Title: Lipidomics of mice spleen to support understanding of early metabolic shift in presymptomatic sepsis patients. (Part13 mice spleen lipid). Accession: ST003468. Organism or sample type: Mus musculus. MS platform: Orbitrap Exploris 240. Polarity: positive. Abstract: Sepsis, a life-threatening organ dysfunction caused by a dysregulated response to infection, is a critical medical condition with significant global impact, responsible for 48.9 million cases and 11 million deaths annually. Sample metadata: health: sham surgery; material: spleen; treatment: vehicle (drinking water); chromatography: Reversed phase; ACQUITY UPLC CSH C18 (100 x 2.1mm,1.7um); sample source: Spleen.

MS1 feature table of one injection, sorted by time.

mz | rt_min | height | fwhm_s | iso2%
509.324 | 4.35 | 4.5e5 | 5 | -
653.441 | 4.35 | 3.7e5 | 5 | -
726.530 | 4.37 | 3.9e6 | 4 | 14
670.468 | 4.37 | 2.8e6 | 5 | 10
698.499 | 4.37 | 8.5e5 | 4 | -
818.242 | 4.37 | 7.9e5 | 7 | -
838.559 | 4.37 | 5.8e5 | 5 | -
712.516 | 4.37 | 5.3e5 | 5 | -
850.179 | 4.37 | 4.3e5 | 5 | 81
822.147 | 4.38 | 2.5e6 | 6 | 58
574.438 | 4.38 | 5.5e5 | 4 | -
223.064 | 4.38 | 3.9e5 | 13 | -
714.250 | 4.39 | 8.9e5 | 4 | 48
783.110 | 4.41 | 1.9e6 | 7 | 62
804.227 | 4.41 | 1.6e6 | 7 | 57
503.887 | 4.41 | 1.3e6 | 5 | -
727.143 | 4.41 | 1.3e6 | 7 | 52
852.230 | 4.41 | 7.4e5 | 4 | -
819.243 | 4.41 | 6.3e5 | 8 | -
732.244 | 4.41 | 5.7e5 | 7 | -
788.195 | 4.41 | 4.7e5 | 6 | -
767.135 | 4.41 | 4.0e5 | 4 | 51
667.177 | 4.42 | 1.7e6 | 8 | 48
745.153 | 4.42 | 5.2e5 | 5 | 63
1006.768 | 4.42 | 5.1e5 | 5 | 23
758.276 | 4.43 | 6.5e5 | 7 | 51
808.224 | 4.43 | 6.4e5 | 8 | 49
337.274 | 4.43 | 5.2e5 | 5 | -
788.544 | 4.44 | 2.8e6 | 5 | 15
780.191 | 4.44 | 1.7e6 | 5 | 57
771.517 | 4.44 | 8.9e5 | 5 | 14
836.254 | 4.44 | 8.4e5 | 5 | 68
496.473 | 4.44 | 6.0e5 | 5 | -
793.498 | 4.44 | 3.5e5 | 5 | -
445.120 | 4.46 | 3.8e6 | 5 | 26
239.095 | 4.46 | 7.5e5 | 5 | 10
972.164 | 4.47 | 1.0e6 | 5 | 90
355.070 | 4.47 | 1.0e6 | 5 | 20
535.170 | 4.47 | 7.5e5 | 5 | 24
221.084 | 4.47 | 7.0e5 | 5 | -
1028.226 | 4.47 | 3.5e5 | 5 | 89
422.399 | 4.48 | 2.6e6 | 5 | 4
580.228 | 4.48 | 1.5e6 | 5 | 35
924.560 | 4.48 | 4.9e5 | 5 | 16
829.584 | 4.52 | 4.0e6 | 5 | 16
843.602 | 4.52 | 1.2e6 | 5 | 20
857.615 | 4.52 | 8.6e5 | 5 | 23
842.579 | 4.52 | 4.2e5 | 5 | -
714.249 | 4.54 | 4.5e5 | 5 | 49
823.604 | 4.55 | 1.6e6 | 5 | 17
412.306 | 4.55 | 6.9e5 | 5 | -
376.313 | 4.56 | 4.2e6 | 5 | -
202.078 | 4.56 | 1.8e6 | 7 | -
297.082 | 4.56 | 8.5e5 | 5 | 15
501.389 | 4.56 | 5.4e5 | 4 | -
836.200 | 4.56 | 4.6e5 | 5 | 37
640.195 | 4.57 | 3.8e6 | 4 | 42
299.062 | 4.57 | 1.2e6 | 5 | -
654.210 | 4.57 | 8.1e5 | 4 | 40
633.092 | 4.57 | 3.9e5 | 4 | 43
557.452 | 4.57 | 3.7e5 | 5 | -
626.180 | 4.59 | 3.4e5 | 5 | -
736.543 | 4.61 | 4.4e5 | 6 | -
778.211 | 4.61 | 3.8e5 | 7 | 75
658.439 | 4.62 | 1.7e6 | 4 | 11
585.349 | 4.62 | 6.6e5 | 4 | -
832.511 | 4.62 | 3.3e5 | 7 | -
806.243 | 4.63 | 5.9e5 | 5 | 74
630.407 | 4.63 | 4.4e5 | 4 | -
490.233 | 4.64 | 4.2e5 | 5 | 21
743.174 | 4.65 | 5.9e5 | 6 | 49
888.575 | 4.68 | 5.8e5 | 5 | 21
580.228 | 4.72 | 8.4e5 | 2 | -
281.051 | 4.76 | 2.1e6 | 7 | -
447.117 | 4.76 | 2.0e6 | 6 | -
761.211 | 4.76 | 1.8e6 | 6 | -
268.978 | 4.77 | 4.2e6 | 4 | -
389.112 | 4.77 | 3.8e6 | 4 | -
225.043 | 4.77 | 3.6e6 | 5 | -
817.259 | 4.77 | 3.4e6 | 5 | -
503.107 | 4.77 | 3.1e6 | 5 | -
792.247 | 4.77 | 2.6e6 | 4 | -
285.010 | 4.77 | 2.4e6 | 5 | -
227.022 | 4.77 | 1.7e6 | 6 | -
803.244 | 4.78 | 4.0e6 | 6 | -
372.102 | 4.78 | 3.9e6 | 4 | -
446.121 | 4.78 | 3.7e6 | 5 | -
223.063 | 4.78 | 3.2e6 | 5 | -
791.249 | 4.78 | 2.7e6 | 6 | -
297.083 | 4.78 | 2.4e6 | 6 | -
227.451 | 4.78 | 1.8e6 | 6 | -
519.139 | 4.79 | 2.7e6 | 6 | -
790.248 | 4.79 | 2.3e6 | 8 | -
653.441 | 4.82 | 2.7e6 | 3 | -
712.515 | 4.82 | 2.3e6 | 3 | -
713.517 | 4.82 | 1.8e6 | 3 | -
698.499 | 4.84 | 3.1e6 | 5 | -
373.099 | 4.84 | 5.2e5 | 5 | -
388.394 | 4.85 | 2.3e6 | 3 | -
703.214 | 4.85 | 1.6e6 | 14 | -
360.363 | 4.85 | 1.3e6 | 2 | -
484.385 | 4.85 | 6.9e5 | 3 | -
705.212 | 4.85 | 6.2e5 | 13 | -
912.197 | 4.86 | 8.7e5 | 5 | -
376.314 | 4.87 | 1.6e6 | 5 | -
838.560 | 4.87 | 1.5e6 | 5 | 19
751.620 | 4.88 | 2.4e6 | 5 | 15
588.454 | 4.88 | 5.9e5 | 5 | -
515.365 | 4.89 | 3.5e5 | 5 | -
608.465 | 4.91 | 4.0e5 | 7 | -
818.241 | 4.92 | 5.1e5 | 5 | 79
789.197 | 4.92 | 4.0e5 | 4 | -
790.211 | 4.93 | 4.4e6 | 5 | 52
745.154 | 4.93 | 2.7e6 | 5 | 67
783.110 | 4.93 | 1.7e6 | 6 | 63
788.197 | 4.93 | 3.8e5 | 5 | -
804.226 | 4.94 | 8.7e5 | 5 | -
806.221 | 4.94 | 4.7e5 | 5 | -
614.469 | 4.94 | 3.5e5 | 7 | -
864.575 | 4.96 | 8.7e5 | 5 | 19
836.199 | 4.97 | 3.9e6 | 5 | 67
696.483 | 4.97 | 9.4e5 | 5 | -
802.163 | 4.97 | 3.8e5 | 6 | 38
752.546 | 4.98 | 1.1e6 | 5 | 19
645.476 | 4.99 | 1.3e6 | 6 | -
430.653 | 4.99 | 6.5e5 | 5 | -
519.139 | 5.01 | 2.7e6 | 5 | 32
503.108 | 5.01 | 1.3e6 | 5 | 31
624.255 | 5.02 | 4.5e5 | 5 | 38
878.570 | 5.05 | 5.0e5 | 6 | 20
819.239 | 5.07 | 3.8e5 | 5 | -
912.197 | 5.08 | 5.0e5 | 6 | 71
804.554 | 5.10 | 7.6e5 | 8 | 16
566.213 | 5.11 | 9.3e5 | 5 | 35
469.365 | 5.11 | 4.0e5 | 5 | -
972.164 | 5.12 | 8.1e5 | 8 | 78
822.146 | 5.12 | 6.9e5 | 5 | 67
675.544 | 5.12 | 3.9e5 | 7 | 17
864.232 | 5.12 | 3.5e5 | 13 | -
429.373 | 5.13 | 1.2e6 | 5 | 9
840.575 | 5.14 | 1.4e6 | 5 | 18
595.137 | 5.15 | 6.4e5 | 5 | 38
797.533 | 5.15 | 4.6e5 | 5 | 13
814.559 | 5.16 | 1.7e6 | 5 | 12
552.197 | 5.16 | 7.0e5 | 6 | 31
535.170 | 5.17 | 1.3e6 | 6 | 36
366.373 | 5.17 | 4.0e5 | 5 | -
778.538 | 5.19 | 5.4e5 | 6 | -
672.454 | 5.20 | 6.3e5 | 14 | 13
599.365 | 5.20 | 3.5e5 | 9 | -
926.249 | 5.21 | 1.1e6 | 6 | 70
650.470 | 5.23 | 7.6e5 | 6 | 12
577.381 | 5.23 | 4.2e5 | 7 | -
678.507 | 5.26 | 4.1e5 | 9 | -
707.112 | 5.26 | 3.7e5 | 5 | 56
669.155 | 5.27 | 2.3e6 | 5 | 51
714.214 | 5.27 | 7.2e5 | 4 | 39
689.181 | 5.28 | 1.4e6 | 5 | 15
780.554 | 5.28 | 1.1e6 | 7 | 17
795.209 | 5.28 | 7.0e5 | 5 | -
788.196 | 5.28 | 6.8e5 | 5 | -
776.196 | 5.28 | 4.9e5 | 5 | -
673.167 | 5.30 | 5.5e5 | 7 | -
767.135 | 5.31 | 3.7e6 | 5 | 52
818.242 | 5.31 | 2.6e6 | 5 | 60
747.153 | 5.31 | 6.0e5 | 6 | 39
794.209 | 5.32 | 1.7e6 | 6 | -
745.154 | 5.32 | 9.4e5 | 5 | -
746.154 | 5.32 | 7.5e5 | 5 | -
674.165 | 5.32 | 4.9e5 | 6 | -
763.544 | 5.33 | 2.4e6 | 6 | 19
612.200 | 5.34 | 2.8e6 | 7 | 38
701.559 | 5.34 | 2.7e6 | 7 | 11
462.147 | 5.34 | 1.8e6 | 6 | 26
755.521 | 5.34 | 4.5e5 | 5 | -
337.274 | 5.34 | 3.5e5 | 7 | -
790.559 | 5.35 | 3.2e6 | 6 | 16
773.533 | 5.35 | 1.4e6 | 7 | 13
795.515 | 5.35 | 5.4e5 | 6 | -
339.289 | 5.35 | 4.8e5 | 6 | -
804.553 | 5.38 | 1.4e6 | 11 | -
808.512 | 5.39 | 1.4e6 | 6 | 15
553.895 | 5.39 | 3.9e5 | 9 | -
426.431 | 5.40 | 7.7e5 | 5 | -
926.250 | 5.41 | 7.8e5 | 6 | 98
765.634 | 5.41 | 4.3e5 | 5 | -
956.243 | 5.41 | 3.8e5 | 6 | -
933.127 | 5.41 | 3.8e5 | 6 | 86
355.070 | 5.43 | 2.0e6 | 5 | 22
445.120 | 5.43 | 1.2e6 | 11 | 27
704.523 | 5.43 | 1.1e6 | 13 | 13
727.305 | 5.43 | 7.1e5 | 5 | 28
299.062 | 5.43 | 6.1e5 | 5 | -
804.266 | 5.43 | 5.3e5 | 9 | -
202.078 | 5.44 | 2.8e6 | 7 | -
684.454 | 5.44 | 1.8e6 | 5 | -
712.292 | 5.44 | 1.8e6 | 5 | 41
940.229 | 5.44 | 1.5e6 | 5 | 76
968.261 | 5.44 | 1.2e6 | 5 | 67
671.182 | 5.44 | 1.1e6 | 5 | -
